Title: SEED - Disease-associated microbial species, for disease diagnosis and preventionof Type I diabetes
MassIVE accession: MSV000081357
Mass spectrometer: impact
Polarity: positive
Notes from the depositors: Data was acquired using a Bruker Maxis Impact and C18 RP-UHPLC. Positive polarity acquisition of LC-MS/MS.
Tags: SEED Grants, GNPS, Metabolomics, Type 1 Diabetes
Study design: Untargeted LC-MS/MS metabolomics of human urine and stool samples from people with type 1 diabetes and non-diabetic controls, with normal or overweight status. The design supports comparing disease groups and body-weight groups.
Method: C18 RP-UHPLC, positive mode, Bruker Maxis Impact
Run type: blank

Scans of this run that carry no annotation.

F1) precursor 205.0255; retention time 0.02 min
184.972 : 10 | 181.014 : 21 | 174.985 : 31 | 163.003 : 23 | 158.989 : 5 | 156.973 : 11 | 153.020 : 9 | 144.993 : 35 | 138.991 : 4 | 138.964 : 4 | 135.007 : 26 | 120.980 : 6 | 116.997 : 27 | 102.971 : 16 | 98.987 : 45 | 84.959 : 100 | 56.966 : 3

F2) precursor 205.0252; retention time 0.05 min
184.970 : 11 | 181.012 : 10 | 174.986 : 26 | 163.004 : 22 | 156.976 : 14 | 153.019 : 13 | 144.994 : 26 | 138.964 : 4 | 135.008 : 34 | 132.971 : 3 | 122.969 : 3 | 120.981 : 5 | 116.996 : 32 | 102.970 : 26 | 98.986 : 40 | 85.963 : 3 | 84.959 : 100

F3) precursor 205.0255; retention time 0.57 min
192.991 : 5 | 184.971 : 12 | 181.015 : 10 | 174.986 : 26 | 163.004 : 33 | 156.973 : 17 | 153.017 : 13 | 144.992 : 37 | 138.993 : 5 | 138.964 : 8 | 135.008 : 32 | 132.969 : 4 | 120.982 : 5 | 116.997 : 34 | 102.969 : 20 | 98.986 : 69 | 84.960 : 100 | 84.934 : 4

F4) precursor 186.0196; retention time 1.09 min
174.984 : 31 | 156.973 : 17 | 153.019 : 9 | 144.991 : 8 | 142.985 : 29 | 138.993 : 5 | 138.963 : 13 | 137.037 : 5 | 135.009 : 15 | 133.982 : 14 | 122.970 : 6 | 120.981 : 10 | 120.954 : 6 | 119.032 : 8 | 116.996 : 13 | 102.970 : 12 | 98.986 : 24 | 84.959 : 100

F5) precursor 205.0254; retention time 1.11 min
200.948 : 5 | 184.970 : 13 | 181.013 : 16 | 174.985 : 27 | 163.003 : 27 | 156.977 : 6 | 153.019 : 9 | 144.993 : 24 | 138.994 : 5 | 138.964 : 6 | 135.009 : 21 | 120.978 : 6 | 116.997 : 24 | 102.970 : 22 | 98.986 : 52 | 84.959 : 100

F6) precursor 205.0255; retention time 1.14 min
184.972 : 8 | 181.015 : 10 | 174.987 : 11 | 163.004 : 27 | 162.980 : 3 | 158.992 : 3 | 156.975 : 5 | 153.019 : 6 | 144.993 : 25 | 138.993 : 3 | 135.009 : 19 | 120.983 : 6 | 116.997 : 29 | 102.970 : 19 | 98.987 : 57 | 84.959 : 100

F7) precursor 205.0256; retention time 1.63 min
184.971 : 7 | 181.014 : 10 | 174.985 : 24 | 163.004 : 25 | 156.975 : 10 | 153.020 : 11 | 144.993 : 24 | 135.008 : 22 | 120.982 : 6 | 116.997 : 26 | 102.971 : 17 | 98.986 : 47 | 84.959 : 100

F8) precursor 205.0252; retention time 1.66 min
184.968 : 8 | 181.014 : 7 | 174.987 : 24 | 163.004 : 20 | 156.975 : 9 | 153.019 : 7 | 144.993 : 33 | 135.008 : 26 | 120.981 : 6 | 116.997 : 26 | 116.933 : 3 | 102.970 : 25 | 98.987 : 44 | 84.959 : 100

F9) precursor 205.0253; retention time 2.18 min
184.970 : 11 | 181.013 : 10 | 174.985 : 17 | 163.004 : 20 | 158.991 : 3 | 156.976 : 8 | 153.018 : 5 | 144.993 : 38 | 138.994 : 4 | 135.009 : 15 | 120.983 : 5 | 116.997 : 40 | 102.970 : 22 | 98.986 : 42 | 84.960 : 100 | 81.961 : 3

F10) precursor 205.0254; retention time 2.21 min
184.970 : 8 | 181.012 : 9 | 174.985 : 28 | 164.982 : 4 | 163.004 : 28 | 156.972 : 8 | 153.016 : 9 | 144.992 : 22 | 144.965 : 4 | 138.964 : 5 | 135.009 : 19 | 120.979 : 7 | 116.997 : 30 | 102.969 : 22 | 98.986 : 53 | 84.960 : 100

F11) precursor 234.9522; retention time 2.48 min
234.952 : 100 | 216.942 : 17 | 212.967 : 4 | 200.949 : 5 | 198.934 : 15 | 181.022 : 4 | 176.938 : 4 | 163.004 : 5 | 158.930 : 4 | 153.016 : 4 | 130.934 : 7 | 116.997 : 4 | 98.984 : 4 | 84.960 : 12

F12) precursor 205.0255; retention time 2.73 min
184.971 : 9 | 181.013 : 11 | 174.986 : 30 | 163.003 : 23 | 156.977 : 4 | 153.019 : 7 | 144.992 : 15 | 138.963 : 6 | 135.008 : 26 | 120.978 : 10 | 116.998 : 31 | 102.970 : 17 | 98.986 : 57 | 84.959 : 100 | 81.960 : 4
